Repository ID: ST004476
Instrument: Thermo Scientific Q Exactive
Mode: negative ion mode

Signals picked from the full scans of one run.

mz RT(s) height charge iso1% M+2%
245.845 926 5.0e4 - - -
105.955 926 2.3e5 - - -
201.025 927 1.6e5 - - -
174.992 929 1.3e5 - - -
221.800 929 4.7e4 - - -
505.988 930 1.2e5 - - -
148.906 930 7.6e4 - - -
147.030 931 3.3e5 1 6 -
214.833 931 1.4e5 - - -
216.830 931 4.7e4 - - -
96.960 931 4.7e5 - - -
119.077 931 4.2e5 - - -
122.025 931 1.2e5 - - -
314.946 931 6.8e4 - - -
111.009 932 3.2e5 - - -
105.955 932 1.9e5 - - -
212.835 932 1.6e5 - - -
96.976 932 1.3e5 - - -
119.017 932 4.9e5 - - -
314.905 932 3.5e5 - - -
97.000 932 2.8e5 - - -
434.864 932 8.0e4 - - -
532.841 932 6.3e4 - - -
119.077 933 3.9e5 - - -
412.882 933 2.6e5 - - -
96.939 933 1.4e5 - - -
158.939 933 1.4e5 - - -
510.859 933 1.4e5 - - -
194.937 933 1.1e5 - - -
184.985 933 6.4e4 - - -
179.056 933 6.3e4 - - -
186.965 933 5.4e4 - - -
521.983 933 4.9e4 - - -
197.895 933 1.6e5 1 12 -
117.929 933 1.2e5 - - -
132.946 934 5.1e4 - - -
116.983 935 5.3e4 - - -
390.900 935 2.9e5 - - -
334.880 935 2.0e5 - - -
488.877 935 8.4e4 - - -
610.800 935 6.8e4 - - -
608.836 935 6.7e4 - - -
158.925 935 4.8e4 - - -
352.890 936 1.2e5 - - -
512.822 936 8.4e4 - - -
242.080 936 6.2e4 - - -
236.903 936 9.2e4 - - -
432.856 936 7.6e4 - - -
414.846 936 5.0e4 - - -
96.939 937 2.7e5 - - -
97.974 937 6.4e4 - - -
278.949 937 6.2e4 - - -
138.980 938 7.2e4 - - -
118.993 939 4.9e5 - - -
119.077 939 4.7e5 - - -
96.938 939 1.2e5 - - -
96.960 941 2.9e5 - - -
118.993 941 4.2e5 1 5 -
119.076 941 3.2e5 - - -
126.905 941 1.6e5 - - -
454.838 941 7.2e4 - - -
119.077 942 4.6e5 1 5 -
118.993 944 4.0e5 - - -
135.045 944 1.3e5 - - -
224.165 944 9.8e4 - - -
213.149 944 8.9e4 - - -
181.062 944 8.7e4 - - -
111.057 944 6.5e4 - - -
119.077 944 4.9e5 1 5 -
126.905 944 1.6e5 - - -
119.076 946 2.9e5 - - -
126.905 948 1.8e5 - - -
97.000 948 1.8e5 - - -
155.063 948 5.0e4 - - -
96.960 949 3.1e5 - - -
135.045 949 1.0e5 - - -
96.939 951 1.5e5 - - -
98.974 952 1.4e5 - - -
96.960 952 3.8e5 - - -
96.939 952 1.6e5 - - -
314.880 953 1.5e5 - - -
105.955 954 1.1e5 - - -
126.905 955 2.1e5 - - -
237.942 956 7.1e4 - - -
356.861 956 6.9e4 - - -
119.076 957 4.2e5 - - -
122.025 957 8.7e4 - - -
135.045 957 9.8e4 - - -
118.993 960 3.8e5 - - -
126.905 960 2.2e5 - - -
135.045 960 9.8e4 - - -
119.077 962 3.3e5 - - -
97.001 962 1.4e5 - - -
119.077 963 4.9e5 - - -
126.905 963 2.1e5 - - -
122.025 963 9.1e4 - - -
96.960 963 4.4e5 - - -
119.076 965 3.1e5 - - -
105.955 965 1.2e5 - - -
119.051 967 4.8e4 - - -
